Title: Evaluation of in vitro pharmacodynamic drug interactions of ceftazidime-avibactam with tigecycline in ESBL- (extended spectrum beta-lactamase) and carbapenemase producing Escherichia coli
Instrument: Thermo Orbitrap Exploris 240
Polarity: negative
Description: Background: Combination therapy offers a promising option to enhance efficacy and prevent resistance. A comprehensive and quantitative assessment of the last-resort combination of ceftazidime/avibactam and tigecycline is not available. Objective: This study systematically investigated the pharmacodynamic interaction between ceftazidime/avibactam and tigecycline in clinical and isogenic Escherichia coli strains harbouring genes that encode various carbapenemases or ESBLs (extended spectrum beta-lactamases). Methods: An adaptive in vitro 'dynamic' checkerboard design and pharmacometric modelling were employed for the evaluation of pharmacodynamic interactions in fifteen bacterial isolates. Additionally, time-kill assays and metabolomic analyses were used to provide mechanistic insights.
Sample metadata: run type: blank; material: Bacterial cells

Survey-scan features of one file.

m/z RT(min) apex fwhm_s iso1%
141.0133 8.97 6.7e4 4 -
91.0302 8.97 6.0e4 6 -
118.9696 8.97 4.9e4 45 -
116.9726 8.98 1.3e5 8 -
127.0014 8.99 6.3e5 9 3
61.9890 8.99 9.6e4 3 -
141.0203 8.99 9.0e4 7 -
143.0213 8.99 8.5e4 9 -
320.9972 8.99 5.7e4 9 -
403.0008 8.99 4.9e4 7 -
61.0209 8.99 4.5e4 6 -
223.0201 9.00 2.7e5 6 7
119.9471 9.00 2.0e5 70 -
299.0065 9.00 1.2e5 11 -
143.9916 9.00 1.0e5 15 -
121.9442 9.00 6.9e4 75 -
381.0102 9.00 4.4e4 7 -
182.9217 9.00 3.7e4 11 -
291.0075 9.00 3.4e4 5 -
147.9631 9.00 2.9e4 13 -
83.0251 9.01 3.0e5 5 -
305.0233 9.01 2.1e5 6 10
387.0268 9.01 1.0e5 5 -
469.0296 9.01 3.7e4 5 -
320.0478 9.01 2.9e4 4 -
362.9823 9.01 2.8e4 7 -
278.0006 9.02 4.1e4 9 -
365.0322 9.03 4.5e4 11 -
241.0306 9.03 2.8e4 55 -
158.9393 9.06 2.1e5 19 -
61.0205 9.06 5.5e4 3 -
141.0407 9.06 3.5e4 10 -
142.0207 9.08 2.1e5 3 -
60.0173 9.08 6.8e4 3 -
61.0221 9.08 4.0e4 6 -
132.8680 9.09 3.1e5 7 -
116.9287 9.11 2.2e5 6 -
180.8402 9.11 2.8e4 13 -
170.8334 9.12 4.3e5 5 5
61.9816 9.12 3.3e4 9 -
167.8367 9.12 2.6e4 4 -
197.8524 9.12 5.2e4 28 -
195.8554 9.12 4.9e4 26 -
174.8273 9.12 4.4e4 27 -
155.0019 9.15 2.9e5 11 -
168.8364 9.15 2.7e5 12 -
172.8303 9.15 2.2e5 25 -
179.0383 9.15 9.6e4 7 -
167.8368 9.15 2.6e4 9 -
132.8680 9.16 2.9e5 4 -
100.9337 9.16 4.0e4 13 -
182.9215 9.16 3.1e4 10 -
160.9356 9.17 2.8e4 12 -
134.8948 9.18 1.1e6 12 -
116.9286 9.18 3.5e5 4 -
136.8918 9.18 3.2e5 6 -
127.0014 9.18 2.5e5 4 -
159.9394 9.18 6.1e4 10 -
161.9138 9.19 4.1e4 10 -
137.8920 9.19 3.8e4 11 -
117.9288 9.19 3.7e4 14 -
61.0181 9.20 1.9e6 3 -
158.9392 9.20 4.5e5 13 -
136.8920 9.20 3.1e5 3 -
83.0251 9.20 2.8e5 18 -
174.8294 9.20 8.6e4 30 -
194.9060 9.21 4.0e5 12 -
116.9286 9.21 3.7e5 6 -
236.9529 9.21 1.6e5 14 5
135.8949 9.21 1.1e5 12 -
272.8833 9.21 5.3e4 12 -
176.8263 9.21 3.3e4 11 -
169.8338 9.21 3.1e4 15 -
237.9529 9.21 2.6e4 10 -
195.9060 9.22 5.4e4 12 -
132.9003 9.22 5.2e4 11 -
201.0256 9.23 1.3e6 32 -
155.0019 9.24 3.1e5 6 -
179.0383 9.24 9.2e4 4 -
178.8406 9.24 3.2e4 121 -
180.8401 9.24 2.9e4 4 -
127.0014 9.26 2.5e5 7 -
168.8364 9.27 2.2e5 23 -
65.0146 9.27 1.8e5 25 -
91.0302 9.30 6.4e4 20 -
192.9587 9.30 3.1e4 15 -
130.9923 9.30 2.6e4 39 -
132.8680 9.31 2.8e5 8 -
180.8401 9.31 2.6e4 4 -
182.9216 9.33 2.8e4 12 -
119.9471 9.35 1.6e5 27 -
176.8435 9.35 5.3e4 301 -
127.0014 9.37 2.4e5 5 -
155.0019 9.39 3.4e5 11 -
182.9218 9.39 3.1e4 4 -
167.8368 9.39 2.6e4 4 -
132.8680 9.40 2.9e5 7 -
91.0302 9.40 6.2e4 11 -
116.9287 9.42 1.2e5 7 -
73.0295 9.43 3.7e5 21 -
61.0187 9.46 5.1e4 3 -
134.8948 9.47 2.7e5 3 -
83.0251 9.48 2.9e5 7 -
136.8634 9.49 7.5e4 9 -
180.8402 9.49 2.7e4 9 -
155.0019 9.50 3.2e5 5 -
132.8680 9.50 3.1e5 12 -
134.8948 9.52 2.6e5 23 -
116.9726 9.53 1.0e5 15 -
136.8633 9.55 6.7e4 4 -
61.9817 9.55 3.7e4 6 -
172.8321 9.55 3.6e4 10 -
83.0251 9.60 2.9e5 29 -
180.8401 9.61 2.8e4 8 -
61.0181 9.62 1.9e6 3 -
119.9471 9.62 1.5e5 7 -
65.0146 9.62 1.5e5 19 -
182.9216 9.62 3.0e4 14 -
132.8681 9.64 2.5e5 5 -
179.0383 9.64 1.1e5 24 -
116.9726 9.64 9.8e4 23 -
136.8634 9.70 7.8e4 9 -
155.0019 9.71 3.3e5 16 -
61.9877 9.71 8.5e4 3 -
61.0205 9.72 5.2e4 4 -
146.9661 9.74 1.8e6 2 -
91.0302 9.76 6.9e4 21 -
182.9216 9.76 2.9e4 5 -
136.8633 9.78 7.7e4 3 -
60.0201 9.78 5.0e4 4 -
61.0182 9.80 1.9e6 4 -
201.0257 9.81 1.1e6 97 -
136.8634 9.81 7.5e4 7 -
132.8680 9.82 2.7e5 7 -
119.9471 9.82 1.3e5 220 -
182.9216 9.82 2.8e4 9 -
131.0351 9.83 1.1e5 36 -
60.0181 9.83 6.7e4 6 -
134.8948 9.91 1.7e5 4 -
187.0977 9.91 6.0e4 46 -
180.8402 9.91 2.7e4 14 -
146.9661 9.93 1.5e6 8 -
136.8633 9.93 8.3e4 6 -
61.0205 9.93 6.0e4 4 -
65.0146 9.96 1.4e5 8 -
182.9216 9.96 3.0e4 31 -
61.0181 9.97 1.9e6 11 -
179.0383 9.97 1.2e5 17 -
146.9661 10.03 1.5e6 3 -
136.8634 10.04 7.0e4 9 -
61.0189 10.08 4.4e4 4 -
83.0251 10.12 2.7e5 6 -
61.0181 10.13 1.9e6 8 -
132.8680 10.13 2.8e5 4 -
192.9588 10.16 3.0e4 128 -
60.0201 10.17 4.5e4 6 -
155.0019 10.18 3.5e5 25 -
83.0251 10.20 2.8e5 8 -
146.9661 10.24 1.4e6 7 -
179.0383 10.24 1.2e5 21 -
61.0181 10.25 1.9e6 6 -
136.8633 10.25 8.0e4 6 -
61.0181 10.26 1.9e6 2 -
155.0019 10.27 3.5e5 6 -
89.0245 10.28 3.0e5 5 -
123.9022 10.28 1.4e5 201 -
60.0201 10.28 3.7e4 3 -
141.0206 10.28 2.8e4 21 -
73.0295 10.31 3.9e5 20 -
61.0206 10.31 4.7e4 3 -
136.8634 10.34 7.9e4 6 -
83.0251 10.35 2.6e5 4 -
65.0146 10.35 1.7e5 31 3
127.0014 10.36 1.7e5 5 -
73.0296 10.37 3.9e5 11 -
136.8634 10.39 7.7e4 13 -
155.0019 10.40 3.8e5 8 -
127.0014 10.41 1.6e5 41 -
179.0383 10.41 1.1e5 3 -
146.9661 10.42 1.3e6 7 -
132.8680 10.42 2.9e5 16 -
61.0182 10.43 1.9e6 3 -
134.8948 10.45 2.0e5 31 -
91.0302 10.46 7.0e4 21 -
89.0246 10.47 2.8e5 4 -
134.8949 10.49 2.4e5 2 -
91.0303 10.50 6.9e4 24 -
61.9818 10.51 4.2e4 6 -
119.0171 10.52 1.7e5 152 -
61.9948 10.54 3.1e4 4 -
89.0245 10.55 3.2e5 7 -
132.8680 10.55 2.4e5 3 -
116.9726 10.56 8.5e4 48 -
73.0296 10.57 3.8e5 6 -
299.0066 10.57 5.0e4 158 -
146.9661 10.61 1.3e6 13 -
132.8680 10.61 2.7e5 5 -
61.0206 10.61 5.2e4 4 -
130.9924 10.64 3.4e4 97 -
173.0821 10.68 6.8e4 25 -
